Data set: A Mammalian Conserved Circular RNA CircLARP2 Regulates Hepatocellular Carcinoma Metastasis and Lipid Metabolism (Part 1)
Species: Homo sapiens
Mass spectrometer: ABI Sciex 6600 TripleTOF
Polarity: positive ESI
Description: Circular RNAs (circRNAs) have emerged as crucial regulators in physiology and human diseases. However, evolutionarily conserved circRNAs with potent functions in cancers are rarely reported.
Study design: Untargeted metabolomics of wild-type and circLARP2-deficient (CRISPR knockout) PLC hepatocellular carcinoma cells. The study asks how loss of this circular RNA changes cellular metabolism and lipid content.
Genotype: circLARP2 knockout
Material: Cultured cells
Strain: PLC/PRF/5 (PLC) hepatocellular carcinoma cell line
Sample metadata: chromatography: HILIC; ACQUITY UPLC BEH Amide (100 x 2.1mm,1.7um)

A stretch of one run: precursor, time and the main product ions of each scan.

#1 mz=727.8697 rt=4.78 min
(234.920) 90, (237.986) 636, (332.897) 108
(333.895) 23, (335.965) 999, (433.945) 837
(531.898) 42

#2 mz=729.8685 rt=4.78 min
(176.871) 57, (234.926) 127, (236.921) 70
(237.988) 737, (239.984) 302, (332.889) 73
(333.905) 34, (334.897) 88, (335.962) 999
(336.960) 45, (337.967) 555, (433.942) 730
(434.932) 34, (435.944) 737, (439.872) 34
(471.890) 34, (473.879) 45, (533.915) 119

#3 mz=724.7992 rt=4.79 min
(136.938) 35, (234.916) 352, (332.894) 999
(430.868) 157, (528.833) 45

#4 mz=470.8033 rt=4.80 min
(94.926) 29, (136.944) 44, (176.875) 999

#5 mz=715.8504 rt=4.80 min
(136.938) 34, (225.965) 340, (234.911) 236
(237.984) 51, (319.980) 34, (321.994) 34
(322.955) 34, (323.946) 999, (332.905) 143
(337.967) 34, (419.976) 34, (421.922) 648
(430.883) 34, (519.875) 51, (519.894) 34
(519.914) 85

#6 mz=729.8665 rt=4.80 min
(176.877) 118, (234.911) 162, (234.926) 281
(236.918) 181, (237.986) 999, (239.980) 285
(332.897) 185, (333.898) 62, (334.892) 278
(335.898) 77, (335.960) 870, (336.885) 62
(337.964) 772, (433.939) 824, (435.935) 814
(473.855) 62, (473.873) 62, (533.906) 77

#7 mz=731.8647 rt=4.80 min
(176.875) 147, (178.876) 220, (234.913) 220
(236.910) 147, (236.918) 147, (237.980) 614
(239.982) 981, (241.992) 294, (332.894) 220
(335.973) 530, (336.909) 220, (337.972) 969
(339.959) 294, (339.975) 294, (433.933) 220
(435.935) 931, (435.956) 999, (437.941) 579

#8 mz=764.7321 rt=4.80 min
(136.935) 22, (138.941) 22, (176.873) 483
(234.918) 65, (234.935) 22, (236.903) 22
(237.982) 22, (274.845) 22, (332.889) 65
(332.915) 43, (334.887) 43, (334.923) 43
(372.824) 999, (469.333) 43, (470.810) 595
(568.775) 132, (568.795) 127, (706.701) 43

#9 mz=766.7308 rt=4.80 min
(176.877) 759, (178.871) 318, (234.905) 91
(234.922) 136, (276.833) 91, (332.887) 227
(332.902) 136, (372.832) 917, (374.837) 999
(428.808) 91, (432.877) 91, (470.801) 579
(472.794) 592, (510.717) 91, (510.739) 91
(514.879) 91, (570.767) 182, (570.797) 136

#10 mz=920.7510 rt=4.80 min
(234.920) 68, (332.894) 504, (430.865) 248
(528.843) 999, (626.829) 353

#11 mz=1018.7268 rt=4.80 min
(234.911) 36, (332.902) 289, (430.871) 163
(528.853) 999, (626.825) 985, (724.821) 103
(822.736) 26, (822.777) 61

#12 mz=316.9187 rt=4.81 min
(94.932) 21, (120.969) 42, (136.940) 999

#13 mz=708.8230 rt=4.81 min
(136.935) 179, (218.940) 194, (234.916) 664
(316.918) 863, (332.900) 999, (414.901) 428
(430.869) 48, (430.898) 36, (512.854) 71
(528.860) 24

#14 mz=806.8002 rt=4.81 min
(136.938) 61, (218.953) 61, (234.916) 298
(316.918) 417, (332.902) 999, (412.762) 40
(414.778) 40, (414.898) 621, (430.869) 252
(512.742) 40, (512.870) 659, (528.863) 190
(528.882) 80, (610.712) 40, (610.750) 40
(610.816) 40, (610.847) 81, (610.875) 61

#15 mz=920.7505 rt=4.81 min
(234.924) 54, (332.895) 478, (430.869) 220
(528.850) 999, (626.819) 390

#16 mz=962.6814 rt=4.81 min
(332.877) 80, (332.892) 241, (372.816) 80
(374.832) 106, (470.792) 132, (472.810) 305
(528.824) 106, (528.863) 229, (568.792) 305
(570.774) 499, (626.815) 153, (628.822) 80
(666.776) 438, (668.770) 999, (706.682) 106
(764.705) 132, (764.728) 106, (766.738) 573

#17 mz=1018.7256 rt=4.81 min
(234.926) 26, (332.897) 191, (430.863) 126
(528.853) 958, (626.822) 999, (724.829) 100
(822.737) 30, (822.789) 44

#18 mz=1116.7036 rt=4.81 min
(332.897) 61, (430.883) 46, (528.844) 289
(626.829) 999, (724.806) 262, (822.785) 164
(920.747) 114, (1018.723) 37

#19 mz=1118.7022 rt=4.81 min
(234.916) 48, (332.897) 80, (334.882) 64
(334.905) 80, (528.844) 400, (530.849) 311
(626.819) 890, (627.818) 64, (628.812) 999
(724.795) 121, (724.825) 121, (726.786) 209
(822.773) 130, (822.806) 64, (824.770) 197
(862.736) 64, (920.751) 64, (922.756) 202

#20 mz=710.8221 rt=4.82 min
(136.940) 391, (138.935) 100, (176.873) 100
(218.936) 166, (220.937) 66, (234.916) 887
(236.925) 387, (316.926) 930, (318.872) 98
(318.910) 878, (318.927) 681, (332.889) 914
(334.890) 999, (356.850) 166, (414.898) 378
(416.884) 529, (514.854) 239, (514.870) 132

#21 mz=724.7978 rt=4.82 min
(136.935) 29, (234.920) 293, (332.895) 999
(430.869) 101, (528.837) 34

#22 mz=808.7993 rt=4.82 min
(136.941) 135, (234.901) 302, (236.914) 230
(316.928) 646, (318.922) 380, (332.892) 999
(334.895) 985, (414.889) 393, (416.887) 566
(430.872) 231, (432.863) 370, (432.887) 169
(512.879) 334, (514.883) 491, (528.837) 169
(530.839) 290, (552.802) 169, (612.849) 135

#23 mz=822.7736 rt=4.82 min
(136.941) 24, (234.914) 129, (332.895) 999
(430.874) 342, (528.844) 374, (626.805) 31

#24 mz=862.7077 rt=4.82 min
(136.941) 69, (176.875) 172, (234.929) 69
(332.887) 226, (332.913) 34, (334.887) 34
(371.694) 34, (372.832) 712, (430.848) 69
(430.874) 69, (470.802) 999, (528.808) 34
(528.856) 103, (530.852) 69, (566.990) 69
(568.772) 939, (604.809) 69, (666.743) 347

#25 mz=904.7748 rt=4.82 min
(234.916) 68, (316.931) 185, (332.889) 699
(414.892) 425, (430.869) 290, (512.873) 999
(528.837) 728, (610.851) 605, (610.924) 33
(626.833) 187, (708.813) 51, (708.832) 34

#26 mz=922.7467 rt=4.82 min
(234.914) 55, (332.900) 430, (334.887) 263
(430.869) 187, (432.878) 144, (470.820) 25
(528.840) 562, (529.839) 42, (530.849) 999
(568.775) 34, (626.822) 170, (628.833) 402
(666.740) 32, (666.762) 33

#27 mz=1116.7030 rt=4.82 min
(332.895) 146, (430.863) 36, (430.889) 22
(430.904) 22, (528.847) 268, (626.826) 999
(724.784) 157, (822.773) 136, (920.717) 88
(920.798) 45, (1018.665) 22, (1018.741) 22

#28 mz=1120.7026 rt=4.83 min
(332.895) 145, (528.850) 337, (530.842) 471
(532.858) 145, (626.808) 398, (628.829) 999
(628.854) 710, (628.886) 178, (630.822) 702
(724.814) 145, (726.817) 243, (727.863) 145
(728.803) 293, (824.762) 217, (824.794) 242
(826.720) 180, (826.777) 312, (924.772) 181

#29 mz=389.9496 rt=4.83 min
(136.938) 95, (194.001) 999

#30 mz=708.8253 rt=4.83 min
(136.940) 160, (218.944) 100, (234.918) 641
(316.918) 999, (332.892) 959, (414.909) 398
(430.874) 67, (512.870) 72

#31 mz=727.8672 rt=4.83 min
(136.944) 63, (234.911) 262, (235.918) 69
(236.919) 113, (237.912) 58, (237.988) 800
(332.900) 450, (333.900) 200, (334.887) 290
(335.888) 229, (335.911) 126, (335.960) 999
(430.883) 46, (431.875) 58, (432.860) 57
(433.875) 75, (433.951) 632, (531.840) 58

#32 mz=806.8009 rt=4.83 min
(136.938) 33, (218.946) 21, (234.913) 241
(316.923) 334, (332.894) 999, (414.909) 342
(430.880) 187, (512.870) 298, (528.859) 160
(610.847) 41

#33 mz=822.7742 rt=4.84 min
(136.938) 22, (234.920) 143, (332.892) 999
(430.874) 320, (528.853) 458, (626.833) 29

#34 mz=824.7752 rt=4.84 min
(136.940) 29, (234.916) 174, (236.927) 92
(332.892) 999, (333.900) 43, (334.892) 727
(372.830) 24, (430.868) 223, (432.866) 333
(470.807) 45, (528.856) 284, (530.855) 486
(568.795) 24, (626.843) 24, (628.826) 72

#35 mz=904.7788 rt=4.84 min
(234.922) 129, (316.925) 270, (332.892) 598
(414.903) 312, (430.863) 211, (511.286) 29
(512.873) 999, (528.847) 545, (594.890) 29
(610.847) 707, (626.826) 174, (708.813) 38
(708.839) 29

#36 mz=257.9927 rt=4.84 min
(240.874) 666, (241.077) 333, (244.095) 999
(245.136) 666

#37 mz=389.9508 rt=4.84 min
(136.941) 125, (193.965) 20, (194.001) 999

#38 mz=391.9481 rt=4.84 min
(40.960) 138, (94.932) 69, (112.892) 35
(136.940) 282, (136.953) 69, (138.928) 35
(138.940) 104, (176.873) 35, (194.006) 999
(194.994) 35, (195.994) 821, (243.904) 35

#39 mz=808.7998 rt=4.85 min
(136.938) 54, (218.942) 54, (234.913) 304
(236.910) 217, (316.915) 392, (318.917) 256
(332.887) 999, (334.895) 825, (414.906) 477
(416.889) 450, (430.871) 202, (432.860) 309
(512.870) 281, (514.870) 559, (528.834) 100
(530.855) 274, (552.822) 68, (612.867) 81

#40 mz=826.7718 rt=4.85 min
(138.933) 66, (234.916) 215, (236.921) 238
(238.921) 99, (332.905) 734, (333.908) 66
(334.892) 999, (336.883) 410, (374.813) 66
(430.860) 131, (430.883) 234, (432.860) 503
(432.904) 197, (434.865) 236, (434.941) 99
(528.840) 132, (530.849) 467, (532.845) 414

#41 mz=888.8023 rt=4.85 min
(136.936) 46, (218.934) 46, (234.920) 132
(300.954) 46, (316.918) 299, (332.900) 607
(398.923) 230, (414.901) 772, (430.868) 169
(496.899) 739, (512.876) 999, (528.850) 233
(594.866) 547, (594.945) 68, (610.844) 307
(626.801) 46, (626.833) 69, (708.813) 69

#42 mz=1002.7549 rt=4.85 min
(136.944) 23, (234.929) 46, (316.905) 46
(316.920) 57, (332.894) 290, (332.928) 34
(414.901) 192, (430.863) 146, (512.873) 598
(528.843) 681, (610.861) 999, (626.822) 639
(708.817) 164, (724.780) 35, (724.802) 35
(806.793) 127, (806.861) 85, (904.809) 35

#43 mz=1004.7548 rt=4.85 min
(332.889) 321, (334.892) 148, (414.892) 194
(416.881) 113, (416.915) 105, (430.877) 126
(432.872) 105, (512.879) 705, (514.867) 523
(528.840) 453, (530.836) 614, (610.864) 626
(612.856) 999, (626.812) 367, (628.833) 764
(708.832) 182, (710.816) 208, (808.798) 167

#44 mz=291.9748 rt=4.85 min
(111.907) 120, (193.996) 999

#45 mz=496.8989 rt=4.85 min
(136.941) 999, (218.942) 221, (234.915) 123
(300.951) 21

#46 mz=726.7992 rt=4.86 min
(136.941) 71, (176.871) 52, (234.926) 445
(236.914) 294, (300.948) 24, (316.920) 24
(331.869) 24, (332.894) 999, (333.897) 24
(334.894) 892, (372.813) 32, (430.859) 128
(432.859) 235, (464.958) 24, (470.797) 24
(528.846) 40, (528.888) 32, (530.857) 91

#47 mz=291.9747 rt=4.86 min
(94.925) 97, (193.998) 999

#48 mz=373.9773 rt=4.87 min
(136.943) 106, (178.020) 132, (193.404) 32
(193.998) 999

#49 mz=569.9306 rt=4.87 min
(136.936) 113, (178.018) 22, (193.996) 999
(218.938) 36, (234.917) 67, (276.001) 101
(291.977) 131, (373.980) 63

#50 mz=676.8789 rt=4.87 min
(136.936) 221, (218.940) 397, (234.917) 208
(300.946) 468, (316.915) 999, (332.894) 112
(382.944) 71, (398.922) 123, (414.894) 50
(480.919) 78, (496.908) 33

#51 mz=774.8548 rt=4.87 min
(136.939) 83, (218.940) 126, (234.920) 135
(300.948) 194, (316.920) 999, (332.891) 260
(382.944) 43, (398.925) 314, (414.897) 271
(480.916) 279, (480.978) 36, (496.892) 499
(512.872) 94, (578.913) 84, (594.844) 22
(594.868) 30, (616.963) 22

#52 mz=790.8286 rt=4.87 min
(136.938) 107, (218.938) 93, (234.917) 282
(300.948) 106, (316.925) 999, (332.889) 712
(398.922) 233, (414.891) 752, (415.046) 25
(430.876) 75, (431.028) 33, (496.892) 486
(512.875) 368, (528.833) 33, (594.885) 70
(610.853) 42, (632.943) 25, (632.957) 25

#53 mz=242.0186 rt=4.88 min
(40.961) 500, (86.909) 500, (224.154) 500
(225.819) 500, (226.094) 999, (226.267) 500
(226.754) 999, (227.257) 500

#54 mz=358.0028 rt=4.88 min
(40.958) 37, (136.936) 73, (136.949) 55
(176.876) 37, (178.020) 561, (193.998) 999
(257.991) 55, (259.985) 73, (297.957) 91

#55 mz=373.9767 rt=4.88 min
(136.938) 65, (178.024) 141, (193.994) 999

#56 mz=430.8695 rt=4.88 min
(136.938) 999, (193.994) 54, (234.913) 47

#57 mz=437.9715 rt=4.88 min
(136.936) 25, (242.013) 174, (257.991) 999
(279.975) 322, (295.950) 443

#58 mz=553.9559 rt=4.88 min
(136.936) 75, (178.022) 74, (193.998) 999
(218.938) 41, (234.920) 24, (275.997) 105
(291.975) 47, (357.997) 57, (373.980) 33

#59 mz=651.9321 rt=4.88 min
(136.939) 74, (178.024) 35, (193.998) 999
(218.942) 141, (234.911) 80, (275.999) 228
(291.972) 183, (297.953) 28, (300.944) 39
(316.907) 112, (358.005) 284, (373.978) 542
(389.936) 70, (389.958) 49, (455.961) 24

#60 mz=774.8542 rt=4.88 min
(136.936) 60, (218.942) 127, (234.917) 100
(300.956) 173, (316.920) 999, (332.896) 290
(358.002) 24, (382.944) 49, (398.922) 308
(399.104) 24, (414.903) 241, (415.063) 35
(480.925) 297, (496.895) 301, (512.872) 71
(578.906) 87, (594.892) 24
